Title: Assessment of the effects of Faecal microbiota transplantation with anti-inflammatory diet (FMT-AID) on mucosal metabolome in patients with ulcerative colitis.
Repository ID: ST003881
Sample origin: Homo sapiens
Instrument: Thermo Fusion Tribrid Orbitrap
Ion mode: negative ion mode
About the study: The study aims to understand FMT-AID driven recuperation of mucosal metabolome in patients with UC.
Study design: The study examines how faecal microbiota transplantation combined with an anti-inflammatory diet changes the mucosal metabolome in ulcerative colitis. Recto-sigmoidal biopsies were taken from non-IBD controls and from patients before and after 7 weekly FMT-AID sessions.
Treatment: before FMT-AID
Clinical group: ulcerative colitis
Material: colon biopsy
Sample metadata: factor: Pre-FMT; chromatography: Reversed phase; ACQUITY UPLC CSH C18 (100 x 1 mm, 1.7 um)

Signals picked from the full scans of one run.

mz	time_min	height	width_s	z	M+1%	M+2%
222.9501	6.97	1.1e4	11	-	-	-
449.2044	6.97	8.3e3	14	-	-	-
158.0029	7.00	7.4e4	36	-	-	-
652.2953	7.00	7.4e4	9	1	31	-
392.1288	7.00	6.2e4	7	-	-	-
91.0129	7.00	5.2e4	25	-	-	-
515.2838	7.00	4.2e4	11	-	-	-
438.1342	7.00	3.6e4	7	-	-	-
727.2699	7.00	2.3e4	7	-	-	-
316.1880	7.00	2.1e4	11	-	-	-
433.1730	7.00	2.1e4	7	-	-	-
220.0616	7.00	1.6e4	21	-	-	-
297.1346	7.00	1.3e4	9	-	-	-
500.2728	7.00	1.1e4	12	-	-	-
514.8934	7.00	8.3e3	18	-	-	-
259.9339	7.00	8.3e3	107	-	-	-
394.1622	7.03	9.1e4	9	-	-	-
622.2846	7.03	2.2e4	7	-	-	-
370.0577	7.03	1.8e4	32	-	-	-
328.1518	7.03	1.6e4	7	-	-	-
300.1355	7.03	1.5e4	18	-	-	-
319.0291	7.03	1.4e4	43	-	-	-
356.1465	7.03	1.4e4	9	-	-	-
576.2358	7.03	1.4e4	11	-	-	-
89.0334	7.03	1.3e4	84	-	-	-
383.1933	7.03	8.2e3	9	-	-	-
256.0763	7.06	4.8e4	11	-	-	-
363.1199	7.06	4.2e4	7	-	-	-
295.1189	7.06	3.7e4	9	-	-	-
630.2633	7.06	2.5e4	9	-	-	-
194.0171	7.06	1.7e4	64	-	-	-
406.1357	7.06	1.4e4	121	-	-	-
330.2036	7.09	9.2e4	9	1	16	-
547.2889	7.09	8.4e4	9	-	-	-
358.1985	7.09	5.1e4	11	-	-	-
309.1071	7.09	2.5e4	9	-	-	-
190.0510	7.09	2.3e4	11	-	-	-
555.2786	7.09	1.7e4	11	-	-	-
380.1818	7.09	8.0e3	7	-	-	-
343.0720	7.12	1.1e5	9	-	-	-
360.0621	7.12	2.9e4	7	-	-	-
333.0432	7.12	2.5e4	9	-	-	-
544.2781	7.12	1.8e4	12	-	-	-
312.1567	7.12	1.7e4	11	-	-	-
903.4231	7.12	1.5e4	11	-	-	-
193.0142	7.12	1.3e4	64	-	-	-
587.3051	7.12	1.1e4	11	-	-	-
466.2310	7.12	1.0e4	7	-	-	-
176.9521	7.12	7.9e3	20	-	-	-
241.0653	7.15	8.6e4	14	-	-	-
699.3235	7.15	8.2e4	7	2	69	-
252.0515	7.15	7.5e4	48	1	14	10
90.9951	7.15	2.9e4	9	-	-	-
401.2407	7.15	2.1e4	11	-	-	-
606.2538	7.15	1.3e4	7	-	-	-
710.3486	7.15	9.9e3	7	-	-	-
233.0068	7.15	9.8e3	11	-	-	-
421.1368	7.18	7.3e4	7	1	25	-
265.1196	7.18	5.6e4	14	-	-	-
375.1312	7.18	3.3e4	7	-	-	-
514.2885	7.18	2.6e4	9	-	-	-
378.1673	7.18	2.0e4	7	-	-	-
334.1775	7.18	1.8e4	7	-	-	-
238.9129	7.18	1.7e4	94	-	-	-
432.1925	7.18	1.2e4	7	-	-	-
376.1518	7.18	8.8e3	7	-	-	-
267.0876	7.18	8.3e3	11	-	-	-
659.2536	7.21	7.8e4	21	1	30	-
274.0363	7.21	2.4e4	44	-	-	-
370.1621	7.21	2.1e4	12	-	-	-
349.1272	7.21	1.5e4	7	-	-	-
881.4420	7.21	1.3e4	7	-	-	-
181.9917	7.21	1.1e4	71	-	-	-
318.0257	7.24	9.9e4	41	-	-	-
243.1352	7.24	3.0e4	7	-	-	-
466.0928	7.24	2.9e4	14	-	-	-
299.0531	7.24	2.6e4	9	-	-	-
373.2094	7.24	2.5e4	9	-	-	-
560.2577	7.24	2.2e4	9	-	-	-
442.2309	7.24	1.5e4	9	-	-	-
257.1033	7.24	1.2e4	12	-	-	-
271.9295	7.24	1.1e4	107	-	-	-
222.0408	7.24	9.8e3	137	-	-	-
222.9500	7.24	9.4e3	23	-	-	-
116.9304	7.24	9.1e3	18	-	-	-
144.0454	7.27	1.0e5	18	-	-	-
735.3797	7.27	7.2e4	7	2	67	-
304.0763	7.27	7.0e4	7	-	-	-
239.0926	7.27	4.1e4	9	-	-	-
225.0620	7.27	3.5e4	59	-	-	-
293.1145	7.27	3.4e4	7	-	-	-
486.2572	7.27	2.3e4	9	-	-	-
89.0256	7.27	1.6e4	28	-	-	-
216.0490	7.27	8.0e3	11	-	-	-
486.2208	7.30	7.6e4	9	1	22	-
199.0588	7.30	4.3e4	11	-	-	-
999.5491	7.30	2.6e4	7	-	-	-
302.0416	7.30	2.5e4	9	-	-	-
559.3099	7.30	1.5e4	7	-	-	-
219.9516	7.30	1.5e4	178	-	-	-
559.2262	7.30	1.3e4	7	-	-	-
215.0925	7.30	1.1e4	82	-	-	-
344.0018	7.30	9.8e3	39	-	-	-
251.9763	7.30	8.3e3	37	-	-	-
696.3579	7.33	5.3e4	9	1	36	-
746.3375	7.33	4.5e4	11	1	43	-
328.2244	7.33	3.5e4	9	-	-	-
786.4011	7.33	2.6e4	7	-	-	-
167.0349	7.33	1.9e4	16	-	-	-
456.1779	7.33	1.7e4	20	-	-	-
324.5293	7.33	1.4e4	100	-	-	-
254.0671	7.33	1.3e4	41	-	-	-
729.3795	7.33	1.2e4	7	-	-	-
327.0625	7.33	9.4e3	39	-	-	-
289.9344	7.33	8.2e3	27	-	-	-
744.3903	7.36	1.0e5	9	1	33	-
230.9559	7.36	5.9e4	254	-	-	-
701.3005	7.36	4.3e4	11	1	36	-
390.1707	7.36	2.7e4	7	-	-	-
367.1036	7.36	2.3e4	9	-	-	-
280.9384	7.36	2.0e4	100	-	-	-
429.2356	7.36	1.9e4	23	-	-	-
543.2373	7.36	1.7e4	7	-	-	-
112.9990	7.36	1.7e4	34	-	-	-
659.3047	7.36	1.3e4	7	-	-	-
256.0827	7.36	1.2e4	34	-	-	-
349.9068	7.36	1.1e4	167	-	-	-
314.1723	7.36	1.1e4	11	-	-	-
444.2467	7.36	1.0e4	12	-	-	-
300.0152	7.36	8.4e3	53	-	-	-
326.9036	7.36	7.9e3	18	-	-	-
745.8980	7.39	6.3e4	7	2	89	-
277.1559	7.39	5.9e4	9	-	-	-
90.9940	7.39	4.2e4	32	-	-	-
528.2679	7.39	4.0e4	9	-	-	-
222.0595	7.39	2.6e4	9	-	-	-
516.3042	7.39	2.1e4	7	-	-	-
690.2780	7.39	2.1e4	7	-	-	-
109.0293	7.39	1.2e4	212	-	-	-
89.0151	7.39	9.5e3	75	-	-	-
287.1251	7.39	9.2e3	14	-	-	-
112.9876	7.39	9.0e3	12	-	-	-
542.1053	7.42	5.4e4	9	1	22	-
506.1895	7.42	4.3e4	11	1	24	-
230.1035	7.42	3.8e4	9	-	-	-
436.1728	7.42	2.5e4	9	-	-	-
922.4653	7.42	2.4e4	7	-	-	-
321.0951	7.42	2.3e4	7	-	-	-
203.0925	7.42	1.7e4	11	-	-	-
845.8872	7.45	8.3e4	7	2	88	-
480.0809	7.45	5.1e4	11	-	-	-
889.4034	7.45	4.9e4	7	2	100	-
372.2142	7.45	3.0e4	9	-	-	-
195.0663	7.45	2.8e4	11	-	-	-
392.1652	7.45	2.8e4	11	-	-	-
162.0560	7.45	1.2e4	36	-	-	-
443.2514	7.45	9.7e3	20	-	-	-
186.1135	7.48	7.8e4	11	-	-	-
172.0978	7.48	6.0e4	11	-	-	-
463.2201	7.48	4.8e4	7	-	-	-
254.0130	7.48	1.9e4	78	-	-	-
177.9570	7.48	1.9e4	228	-	-	-
344.2192	7.48	1.9e4	7	-	-	-
417.2181	7.48	1.7e4	7	-	-	-
438.5666	7.48	1.5e4	75	-	-	-
383.2302	7.48	1.4e4	16	-	-	-
360.1967	7.48	1.1e4	7	-	-	-
385.2458	7.48	9.6e3	14	-	-	-
527.2150	7.51	1.1e5	9	1	25	-
473.2255	7.51	7.2e4	9	1	21	-
714.3588	7.51	4.3e4	7	-	-	-
413.2772	7.51	2.8e4	9	-	-	-
192.0666	7.51	2.6e4	11	-	-	-
159.1026	7.51	9.4e3	28	-	-	-
188.0353	7.51	8.9e3	114	-	-	-
197.0819	7.51	8.8e3	39	-	-	-
330.2036	7.54	1.1e5	9	1	19	-
275.1039	7.54	7.6e4	11	1	14	-
458.2622	7.54	4.5e4	9	-	-	-
357.2146	7.54	3.0e4	20	-	-	-
319.0955	7.54	2.8e4	12	-	-	-
677.3269	7.54	2.6e4	7	-	-	-
174.0560	7.54	1.1e4	16	-	-	-
313.0567	7.54	9.8e3	32	-	-	-
300.1930	7.57	8.5e4	11	1	17	-
340.2244	7.57	7.5e4	9	-	-	-
238.0722	7.57	7.0e4	32	-	-	-
773.3155	7.57	2.9e4	7	-	-	-
621.2784	7.57	2.1e4	7	-	-	-
572.3049	7.57	1.8e4	7	-	-	-
314.1148	7.57	1.8e4	7	-	-	-
389.1244	7.60	6.6e4	9	-	-	-
233.0432	7.60	6.2e4	9	-	-	-
314.2087	7.60	5.1e4	12	-	-	-
498.2571	7.60	4.2e4	7	-	-	-
415.2201	7.60	3.6e4	12	-	-	-
514.2996	7.60	3.3e4	7	-	-	-
147.0450	7.60	3.0e4	9	-	-	-
247.1188	7.60	2.2e4	11	-	-	-
690.3209	7.60	2.2e4	7	-	-	-
209.0456	7.60	1.7e4	18	-	-	-
277.1196	7.60	1.3e4	7	-	-	-
278.1070	7.60	1.1e4	11	-	-	-
294.0985	7.60	8.6e3	9	-	-	-
545.2943	7.63	5.6e4	9	1	24	-
513.3044	7.63	3.8e4	7	-	-	-
545.2738	7.63	3.2e4	7	-	-	-
206.0459	7.63	2.6e4	39	-	-	-
194.0407	7.63	1.4e4	14	-	-	-
103.0035	7.63	8.5e3	48	-	-	-
871.4540	7.66	3.8e4	7	-	-	-
227.1289	7.66	3.8e4	11	-	-	-
366.0367	7.66	3.0e4	7	-	-	-
272.0542	7.66	2.5e4	7	-	-	-
293.0393	7.66	2.3e4	32	-	-	-
544.2034	7.66	2.3e4	12	2	51	-
194.0417	7.66	1.9e4	11	-	-	-
194.0511	7.66	1.8e4	18	-	-	-
208.0672	7.66	8.7e3	11	-	-	-
391.9913	7.66	8.1e3	11	-	-	-
202.0721	7.66	8.1e3	36	-	-	-
228.9941	7.66	7.8e3	48	-	-	-
206.0823	7.69	1.2e5	11	1	11	-
264.0879	7.69	1.2e5	9	1	13	-
209.0819	7.69	5.2e4	14	-	-	-
91.0129	7.69	4.6e4	14	-	-	-
283.1189	7.69	4.1e4	16	-	-	-
763.3695	7.69	3.5e4	7	2	108	-
194.0822	7.69	9.2e3	18	-	-	-
245.0933	7.72	6.8e4	20	1	14	-
276.0489	7.72	5.3e4	30	-	-	-
392.1829	7.72	5.2e4	9	-	-	-
642.3474	7.72	3.7e4	7	-	-	-
791.4317	7.72	3.5e4	7	-	-	-
561.3046	7.72	2.1e4	7	-	-	-
182.9886	7.72	1.6e4	68	-	-	-
391.1988	7.72	1.6e4	14	-	-	-
208.0548	7.72	1.1e4	78	-	-	-
179.0349	7.74	1.0e5	9	-	-	-
699.3687	7.74	6.3e4	7	1	34	-
358.1985	7.74	5.9e4	9	-	-	-
338.1723	7.74	4.5e4	12	-	-	-
164.0716	7.74	4.4e4	30	-	-	-
674.3526	7.74	3.4e4	7	-	-	-
472.2778	7.74	3.3e4	12	-	-	-
825.3654	7.74	2.5e4	7	-	-	-
371.2302	7.74	2.5e4	14	-	-	-
462.0249	7.74	2.3e4	16	-	-	-
247.0825	7.74	2.3e4	11	-	-	-
188.9863	7.74	1.7e4	98	-	-	-
218.0857	7.74	1.7e4	7	-	-	-
307.9870	7.74	1.6e4	27	-	-	-
391.1402	7.74	1.2e4	7	-	-	-
89.0256	7.74	1.2e4	20	-	-	-
342.2400	7.77	7.0e4	11	-	-	-
710.3523	7.77	6.3e4	9	1	42	-
541.3721	7.77	5.4e4	7	-	-	-
189.0768	7.77	4.8e4	12	-	-	-
635.2687	7.77	3.6e4	7	-	-	-
372.2142	7.77	3.1e4	14	-	-	-
573.2893	7.77	2.4e4	7	1	38	-
406.1985	7.77	2.3e4	11	-	-	-
378.2036	7.77	1.8e4	11	-	-	-
409.0614	7.77	1.7e4	21	-	-	-
208.0556	7.77	9.8e3	25	-	-	-
364.1879	7.80	1.2e5	9	1	19	-
528.7108	7.80	3.7e4	12	2	53	-
516.2676	7.80	2.6e4	7	-	-	-
427.2563	7.80	2.0e4	7	-	-	-
164.0352	7.80	1.8e4	18	-	-	-
345.1458	7.80	1.5e4	7	-	-	-
217.1082	7.80	1.5e4	9	-	-	-
406.2348	7.80	1.4e4	7	-	-	-
344.2192	7.80	1.3e4	11	-	-	-
338.0196	7.80	1.3e4	25	-	-	-
799.4348	7.80	1.3e4	7	-	-	-
279.1239	7.80	1.2e4	7	-	-	-
138.0195	7.83	5.2e4	14	-	-	-
90.9942	7.83	4.6e4	16	-	-	-
270.0959	7.83	2.4e4	7	-	-	-
724.3259	7.83	2.3e4	7	-	-	-
742.3640	7.83	2.2e4	11	-	-	-
456.1778	7.83	1.8e4	9	-	-	-
276.0008	7.83	1.7e4	84	-	-	-
210.0657	7.83	1.2e4	28	-	-	-
352.9840	7.83	1.0e4	25	-	-	-
289.0831	7.83	1.0e4	12	-	-	-
712.8690	7.83	8.1e3	7	-	-	-
457.2670	7.86	3.7e4	7	-	-	-
254.0494	7.86	2.7e4	30	-	-	-
397.2458	7.86	2.3e4	11	-	-	-
297.0364	7.86	1.3e4	101	-	-	-
441.2357	7.86	1.0e4	28	-	-	-
196.0251	7.86	1.0e4	21	-	-	-
454.2673	7.86	9.9e3	11	-	-	-
374.2087	7.86	8.0e3	11	-	-	-
910.4900	7.89	6.2e4	7	1	41	-
442.2673	7.89	5.4e4	9	-	-	-
274.1298	7.89	5.2e4	7	-	-	-
340.1879	7.89	3.7e4	11	-	-	-
479.2644	7.89	3.7e4	7	-	-	-
227.1289	7.89	3.3e4	9	-	-	-
334.1774	7.89	2.4e4	12	-	-	-
503.2548	7.89	2.0e4	7	-	-	-
253.0720	7.89	1.1e4	14	-	-	-
89.0257	7.89	9.4e3	23	-	-	-
119.9468	7.89	8.3e3	28	-	-	-
782.4899	7.92	4.1e4	7	-	-	-
562.2884	7.92	2.4e4	7	-	-	-
645.3290	7.92	2.2e4	9	-	-	-
281.1396	7.92	1.5e4	7	-	-	-
376.2243	7.92	1.3e4	12	-	-	-
236.0256	7.92	1.0e4	28	-	-	-
269.0206	7.92	9.9e3	37	-	-	-
181.0506	7.92	9.5e3	59	-	-	-
437.2769	7.92	8.9e3	7	-	-	-
90.9969	7.92	8.6e3	28	-	-	-
168.0019	7.92	8.3e3	98	-	-	-
504.2830	7.95	1.3e5	9	1	27	-
91.0127	7.95	5.1e4	11	-	-	-
595.7533	7.95	3.9e4	7	2	63	-
248.0929	7.95	2.6e4	12	-	-	-
470.2622	7.95	2.5e4	7	-	-	-
688.7852	7.95	2.3e4	9	-	-	-
264.1243	7.95	2.2e4	7	-	-	-
413.2772	7.95	1.6e4	11	-	-	-
557.3308	7.95	1.6e4	9	-	-	-
493.1468	7.95	1.4e4	25	-	-	-
374.2122	7.95	1.2e4	11	-	-	-
696.2674	7.95	1.0e4	7	-	-	-
130.9288	7.95	9.6e3	123	-	-	-
456.2830	7.95	9.5e3	9	-	-	-
722.3296	7.98	6.4e4	7	2	61	-
815.9218	7.98	5.3e4	5	2	65	-
851.3887	7.98	4.4e4	7	2	100	-
613.3207	7.98	3.7e4	7	-	-	-
552.2369	7.98	3.6e4	5	-	-	-
322.1145	7.98	3.0e4	155	-	-	-
745.2949	7.98	2.5e4	12	2	80	-
601.3571	7.98	1.6e4	7	-	-	-
500.3092	7.98	1.6e4	9	-	-	-
374.1646	7.98	1.4e4	7	-	-	-
304.0803	7.98	1.3e4	7	-	-	-
902.4117	8.01	5.0e4	5	2	92	-
130.0589	8.01	1.5e4	110	-	-	-
429.2721	8.01	1.5e4	9	-	-	-
175.0975	8.01	1.5e4	18	-	-	-
132.0487	8.01	1.1e4	103	-	-	-
585.3257	8.01	1.0e4	7	-	-	-
127.0763	8.04	4.1e4	20	-	-	-
269.1033	8.04	2.2e4	12	-	-	-
471.2826	8.04	1.2e4	9	-	-	-
239.0537	8.04	1.1e4	21	-	-	-
229.1083	8.04	1.1e4	27	-	-	-
260.0566	8.04	8.9e3	27	-	-	-
399.2615	8.04	8.7e3	14	-	-	-
384.0473	8.07	1.1e5	7	-	-	-
227.0926	8.07	4.6e4	12	-	-	-
197.0820	8.07	3.3e4	9	-	-	-
316.0828	8.07	2.8e4	27	-	-	-
168.0302	8.07	2.7e4	18	-	-	-
477.2721	8.07	1.9e4	7	-	-	-
259.1188	8.07	9.9e3	11	-	-	-
314.0672	8.07	9.4e3	12	-	-	-
177.0556	8.07	8.7e3	23	-	-	-
371.9012	8.07	8.0e3	30	-	-	-
468.2465	8.10	1.1e5	9	1	23	-
217.1082	8.10	6.4e4	7	-	-	-
408.1965	8.10	4.9e4	7	-	-	-
809.4422	8.10	4.7e4	7	-	-	-
787.4578	8.10	3.6e4	7	-	-	-
356.2557	8.10	3.2e4	14	-	-	-
739.3426	8.10	2.6e4	7	-	-	-
254.9391	8.10	1.4e4	132	-	-	-
691.2587	8.10	1.4e4	14	-	-	-
485.2983	8.10	1.2e4	11	-	-	-
242.0460	8.10	1.1e4	37	-	-	-
237.0770	8.10	9.4e3	11	-	-	-
195.0663	8.10	9.0e3	37	-	-	-
389.1244	8.10	8.1e3	7	-	-	-
317.1144	8.13	7.7e4	16	1	19	-
261.0153	8.13	5.8e4	7	-	-	-
134.8945	8.13	4.7e4	124	-	-	-
302.0672	8.13	3.9e4	27	1	16	-
259.1090	8.13	3.2e4	7	-	-	-
194.9059	8.13	2.5e4	146	-	-	-
253.1084	8.13	2.4e4	39	-	-	-
487.1975	8.13	1.4e4	28	-	-	-
261.0076	8.13	1.3e4	96	-	-	-
216.9813	8.13	1.1e4	110	-	-	-
739.8440	8.13	1.1e4	7	-	-	-
261.1345	8.16	8.8e4	9	-	-	-
343.1400	8.16	7.4e4	9	-	-	-
303.1386	8.16	6.6e4	9	-	-	-
487.2412	8.16	4.2e4	9	-	-	-
374.1759	8.16	3.0e4	9	-	-	-
184.0437	8.16	2.5e4	16	-	-	-
243.0334	8.16	2.5e4	87	-	-	-
539.1822	8.16	2.4e4	12	-	-	-
571.3464	8.16	1.7e4	7	-	-	-
